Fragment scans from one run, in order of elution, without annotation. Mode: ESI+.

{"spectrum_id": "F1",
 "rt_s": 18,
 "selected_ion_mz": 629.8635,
 "m_z": [80.948,82.944,90.977,158.965,186.914,206.897,208.898,216.924,218.920,226.952,231.162,352.894,422.879,434.845],
 "i": [3203,1315,9999,1321,297,442,370,1889,1429,4065,279,527,363,345]}

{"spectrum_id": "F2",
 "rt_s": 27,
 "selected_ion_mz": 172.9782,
 "m_z": [84.960,90.903,105.936,108.960,114.974,116.008,116.970,120.981,122.974,128.952,132.925,154.966,165.010,166.963],
 "i": [9999,1616,976,1145,2020,1077,842,976,1717,774,741,943,1784,741]}

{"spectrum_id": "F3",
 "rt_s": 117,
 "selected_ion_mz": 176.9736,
 "m_z": [84.960,86.006,88.951,90.948,91.054,95.044,97.067,101.940,107.950,113.958,114.950,117.942,158.974,171.000],
 "i": [9999,1920,2722,3347,6786,1964,1339,1428,2590,2098,2009,1741,1295,1384]}

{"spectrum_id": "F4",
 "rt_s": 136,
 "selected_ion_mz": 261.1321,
 "m_z": [105.047,110.911,113.025,116.061,134.102,164.905,177.108,181.084,188.923,207.097,216.065,224.987,243.121,261.135],
 "i": [945,854,975,823,1280,823,1280,975,732,701,1097,1006,610,9999]}

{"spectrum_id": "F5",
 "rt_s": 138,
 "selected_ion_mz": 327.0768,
 "m_z": [81.043,92.053,95.049,106.051,108.068,131.063,133.067,134.048,135.057,149.073,175.074,200.070,247.121,327.076],
 "i": [616,575,610,1424,2863,651,1233,9999,973,589,1712,1349,4704,534]}

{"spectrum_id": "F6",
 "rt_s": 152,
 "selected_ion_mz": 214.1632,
 "m_z": [79.020,81.069,91.056,93.035,95.052,95.085,103.976,107.053,115.059,117.070,145.046,167.112,176.123,191.142],
 "i": [9999,1754,2062,1570,1446,1631,1200,1046,1046,1108,1046,1046,1293,1354]}

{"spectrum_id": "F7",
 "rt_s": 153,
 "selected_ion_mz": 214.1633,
 "m_z": [75.025,77.004,79.021,79.052,93.036,93.069,95.034,96.997,105.046,108.958,115.005,116.985,133.972,135.093],
 "i": [3288,1514,9999,1481,1382,1118,1250,1250,1316,1118,1578,1481,1481,1611]}

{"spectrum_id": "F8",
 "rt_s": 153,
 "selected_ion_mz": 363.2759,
 "m_z": [84.084,99.045,113.061,121.012,121.104,123.081,123.119,137.009,138.009,153.005,155.021,171.015,172.993,173.012],
 "i": [1849,2009,1119,2397,1986,2009,1484,1416,1369,6894,5527,9999,2556,3059]}

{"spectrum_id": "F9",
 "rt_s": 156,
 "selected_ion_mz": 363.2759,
 "m_z": [83.082,95.088,105.068,111.078,121.008,137.008,153.003,155.020,156.026,157.000,158.996,171.013,179.153,361.237],
 "i": [2893,2464,2179,1750,1999,4677,8036,9999,1571,4213,2214,7641,1714,2107]}

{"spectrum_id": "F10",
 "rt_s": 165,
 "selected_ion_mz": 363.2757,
 "m_z": [121.018,122.992,137.007,138.988,153.006,154.995,155.019,156.999,171.014,172.015,173.029,189.021,251.149,363.277],
 "i": [1116,956,2141,592,2459,809,3076,2027,9999,1321,604,684,991,1196]}

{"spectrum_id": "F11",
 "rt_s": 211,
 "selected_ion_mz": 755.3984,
 "m_z": [81.032,81.072,83.084,86.096,98.984,109.064,125.000,155.013,184.074,185.077,341.307,342.310],
 "i": [232,354,215,2429,364,280,1867,278,9999,723,1216,289]}

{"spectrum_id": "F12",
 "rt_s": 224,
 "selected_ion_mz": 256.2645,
 "m_z": [82.067,86.097,102.093,116.110,135.968,146.955,149.134,175.982,186.197,201.110,217.954,233.903,237.192,256.267],
 "i": [1915,1744,893,1575,1106,1106,979,1319,1744,851,1446,1064,723,9999]}

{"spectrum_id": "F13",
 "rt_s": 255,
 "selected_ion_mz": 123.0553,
 "m_z": [78.035,80.050,84.043,90.937,95.059,96.044,96.068,106.029,107.061,123.058],
 "i": [435,9721,731,553,830,4763,494,632,771,9999]}

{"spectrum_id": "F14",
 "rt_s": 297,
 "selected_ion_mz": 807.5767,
 "m_z": [86.097,104.107,125.000,184.074,185.077],
 "i": [2502,245,2062,9999,478]}

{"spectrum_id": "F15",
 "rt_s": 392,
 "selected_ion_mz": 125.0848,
 "m_z": [78.035,83.061,107.059,125.084],
 "i": [1564,9999,995,6349]}

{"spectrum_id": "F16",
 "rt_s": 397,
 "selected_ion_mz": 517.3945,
 "m_z": [194.998,197.011,198.992,199.012,210.994,213.007,214.990,217.004,229.002,229.998,232.998,247.016,295.119,517.402],
 "i": [4921,7016,5703,2561,2627,8954,5346,4987,9999,2851,6122,4453,2339,3340]}

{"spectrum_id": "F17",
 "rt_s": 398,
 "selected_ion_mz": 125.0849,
 "m_z": [83.059,84.054],
 "i": [9999,3513]}

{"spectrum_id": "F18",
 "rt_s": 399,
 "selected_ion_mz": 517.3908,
 "m_z": [164.985,182.998,194.999,197.012,198.992,213.006,214.008,214.986,217.002,229.002,233.000,247.012,248.011,517.398],
 "i": [1666,2174,2573,8168,2790,8949,2137,3442,1902,9999,5580,3115,1631,3640]}

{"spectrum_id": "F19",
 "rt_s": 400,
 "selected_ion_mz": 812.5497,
 "m_z": [79.055,81.069,86.096,91.054,93.070,95.087,125.001,184.074,185.076,341.306,627.532,628.537],
 "i": [321,272,1767,258,348,245,1583,9999,509,344,578,224]}

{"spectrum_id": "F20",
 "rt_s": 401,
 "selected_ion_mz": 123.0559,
 "m_z": [78.030,80.050,82.065,83.060,93.070,96.045,105.039,106.031,107.059,123.057],
 "i": [786,9999,415,4890,502,5087,633,1048,546,7402]}

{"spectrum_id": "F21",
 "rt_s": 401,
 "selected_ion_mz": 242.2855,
 "m_z": [110.965,111.084,113.026,129.050,178.089,187.055,224.124,226.849,242.288],
 "i": [2127,1149,1915,1404,1277,1617,511,468,9999]}

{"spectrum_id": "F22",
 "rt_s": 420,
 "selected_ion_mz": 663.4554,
 "m_z": [147.117,251.050,307.112,327.077,328.081,383.140,384.145,439.206,440.209,495.269,496.268,551.328,552.328,607.389],
 "i": [2196,4277,1249,9999,1754,8412,2214,5297,2081,7651,2285,3657,1506,1488]}

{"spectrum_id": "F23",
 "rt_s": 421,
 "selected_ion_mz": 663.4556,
 "m_z": [147.117,251.048,327.079,328.085,383.140,384.142,439.205,440.209,495.269,496.271,551.332,552.333,607.397,663.455],
 "i": [2483,3606,9999,1614,5986,1155,4956,1379,5092,1506,2942,1389,1651,1192]}

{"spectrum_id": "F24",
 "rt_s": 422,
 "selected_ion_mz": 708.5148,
 "m_z": [147.120,251.049,327.079,383.142,384.146,439.205,440.208,495.266,496.271,551.330,552.333,607.389,608.396,663.458],
 "i": [1100,3066,6967,6054,1244,7953,1645,9999,3327,3816,1885,3908,2085,2539]}

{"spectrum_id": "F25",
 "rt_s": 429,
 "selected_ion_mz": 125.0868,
 "m_z": [83.060,84.059,98.983,107.063,125.084],
 "i": [9999,7568,5284,5425,5713]}

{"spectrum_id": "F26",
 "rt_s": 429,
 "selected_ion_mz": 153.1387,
 "m_z": [98.081,109.075,111.091,153.140],
 "i": [2175,514,604,9999]}

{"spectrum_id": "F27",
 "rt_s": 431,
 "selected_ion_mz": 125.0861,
 "m_z": [83.062,84.052,107.058,110.082],
 "i": [9999,4921,1667,1746]}

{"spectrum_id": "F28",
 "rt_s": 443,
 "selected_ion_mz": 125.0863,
 "m_z": [83.060,107.060,125.086],
 "i": [8474,1406,9999]}

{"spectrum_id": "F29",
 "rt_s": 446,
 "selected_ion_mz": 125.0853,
 "m_z": [83.061,94.074,106.060,108.067,125.087],
 "i": [9999,2117,647,2705,5000]}

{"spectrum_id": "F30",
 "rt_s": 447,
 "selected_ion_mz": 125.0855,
 "m_z": [83.062,107.060,125.089],
 "i": [9999,5385,5461]}

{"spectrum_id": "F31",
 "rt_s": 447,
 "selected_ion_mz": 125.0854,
 "m_z": [83.061,84.061,107.060,125.082],
 "i": [9999,5552,6852,9075]}

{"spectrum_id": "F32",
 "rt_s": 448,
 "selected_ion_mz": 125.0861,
 "m_z": [83.061,107.061,125.084],
 "i": [5608,5000,9999]}

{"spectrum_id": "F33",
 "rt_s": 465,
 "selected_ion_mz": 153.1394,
 "m_z": [93.058,99.094,153.140],
 "i": [1034,1621,9999]}

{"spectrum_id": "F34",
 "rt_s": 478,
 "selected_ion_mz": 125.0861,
 "m_z": [80.052,83.060],
 "i": [4043,9999]}

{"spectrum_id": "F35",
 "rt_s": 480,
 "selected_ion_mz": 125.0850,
 "m_z": [83.061,107.059,125.084],
 "i": [9999,1309,5967]}

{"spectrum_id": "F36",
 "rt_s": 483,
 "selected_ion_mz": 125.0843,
 "m_z": [83.060,84.081,85.047,100.949],
 "i": [9999,2521,3217,2608]}

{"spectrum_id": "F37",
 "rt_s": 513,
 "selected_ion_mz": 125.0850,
 "m_z": [83.061,84.027,84.062,95.048,107.060,125.085],
 "i": [9999,974,3152,1025,1000,1922]}

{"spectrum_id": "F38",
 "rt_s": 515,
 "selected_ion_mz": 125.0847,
 "m_z": [80.047,82.874,83.060,83.111,84.062,107.057],
 "i": [1070,957,9999,986,1859,4025]}

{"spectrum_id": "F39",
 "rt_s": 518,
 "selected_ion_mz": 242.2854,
 "m_z": [125.108,129.049,133.087,143.079,143.156,145.044,227.129,242.288],
 "i": [561,1915,2009,1121,514,1075,1542,9999]}

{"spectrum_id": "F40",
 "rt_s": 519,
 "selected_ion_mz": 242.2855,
 "m_z": [129.048,163.101,216.124,242.288],
 "i": [707,1221,471,9999]}

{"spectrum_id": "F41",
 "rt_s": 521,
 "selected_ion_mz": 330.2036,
 "m_z": [81.069,83.060,84.043,107.060,124.088,145.103,148.086,151.093,165.114,166.098,190.104,191.109,207.125,230.144],
 "i": [965,4299,965,6664,9999,965,5917,965,8442,2398,1246,1090,2678,1744]}

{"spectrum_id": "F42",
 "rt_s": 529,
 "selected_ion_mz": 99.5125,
 "m_z": [75.942,88.004,93.954,97.010,97.102,98.011],
 "i": [1043,1094,942,9999,432,1272]}

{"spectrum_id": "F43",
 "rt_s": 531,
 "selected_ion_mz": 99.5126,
 "m_z": [88.005,95.007,96.008,97.011,98.008],
 "i": [5737,4174,2522,9999,7216]}

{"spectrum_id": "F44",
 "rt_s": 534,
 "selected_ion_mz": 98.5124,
 "m_z": [74.941,74.996,76.051,84.003,87.004,87.107,90.947,96.011,97.011],
 "i": [1067,2622,366,2439,7226,1036,7441,9999,5151]}

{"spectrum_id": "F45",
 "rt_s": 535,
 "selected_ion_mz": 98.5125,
 "m_z": [74.938,84.002,85.003,87.005,88.953,90.949,91.042,93.010,94.008,95.011,96.006,97.010],
 "i": [1120,3403,2075,5478,1079,3818,1701,1535,2199,1328,9999,3154]}

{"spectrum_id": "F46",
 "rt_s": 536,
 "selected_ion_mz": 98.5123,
 "m_z": [78.000,87.005,88.954,90.948,92.947,95.013,96.011],
 "i": [1355,9896,844,6523,818,2199,9999]}

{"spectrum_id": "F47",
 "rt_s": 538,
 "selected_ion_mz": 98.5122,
 "m_z": [78.001,87.004,87.066,88.005,90.948,93.965,94.000,96.009],
 "i": [1476,7787,916,2264,6948,509,382,9999]}

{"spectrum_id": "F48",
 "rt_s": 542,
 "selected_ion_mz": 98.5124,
 "m_z": [78.002,84.003,84.027,86.007,87.005,87.056,88.953,90.922,90.948,91.947,95.012,96.009,96.071,97.010],
 "i": [799,580,360,517,9999,611,940,407,6240,439,1739,9355,486,1254]}

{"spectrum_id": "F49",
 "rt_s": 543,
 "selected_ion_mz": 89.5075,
 "m_z": [78.000,87.003,87.024,87.082,87.107],
 "i": [3313,9999,1910,892,2739]}

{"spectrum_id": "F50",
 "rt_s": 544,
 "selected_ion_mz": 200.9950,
 "m_z": [90.947,107.951,108.956,114.971,115.982,117.936,125.961,126.963,131.978,132.968,135.945,146.962,148.987,150.983],
 "i": [9999,2739,1888,3484,1489,1489,1568,1516,2367,1277,1701,5292,1622,2234]}

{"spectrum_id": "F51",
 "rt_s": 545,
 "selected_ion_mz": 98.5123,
 "m_z": [77.905,77.997,84.001,85.004,86.009,87.004,88.958,89.962,90.948,96.010],
 "i": [419,547,465,419,663,4104,477,453,4289,9999]}

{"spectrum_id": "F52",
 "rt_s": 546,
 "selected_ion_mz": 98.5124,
 "m_z": [86.005,87.005,90.948,91.950,94.005,95.012,96.010,97.012],
 "i": [206,7035,4033,335,348,1250,9999,477]}

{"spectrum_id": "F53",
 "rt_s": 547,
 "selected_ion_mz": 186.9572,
 "m_z": [83.062,90.949,108.959,113.964,118.943,118.968,119.973,124.086,125.959,132.960,135.946,136.955,148.978,181.949],
 "i": [3320,3564,3442,5288,7621,3689,2171,4958,4877,1885,2336,9999,1763,1721]}

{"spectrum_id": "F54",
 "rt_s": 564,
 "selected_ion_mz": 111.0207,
 "m_z": [87.004,89.952,90.948,96.008,97.008,99.947,100.867,105.014,106.015,106.959,108.961],
 "i": [9999,1433,3261,4550,3440,1326,1398,5844,5087,466,1505]}

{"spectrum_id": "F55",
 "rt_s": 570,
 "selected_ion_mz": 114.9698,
 "m_z": [74.937,90.948,91.944,100.941,108.893,108.960,109.961,114.971],
 "i": [826,9999,708,2715,796,4453,885,767]}

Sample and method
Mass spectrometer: maXis
Run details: run type: blank
Project: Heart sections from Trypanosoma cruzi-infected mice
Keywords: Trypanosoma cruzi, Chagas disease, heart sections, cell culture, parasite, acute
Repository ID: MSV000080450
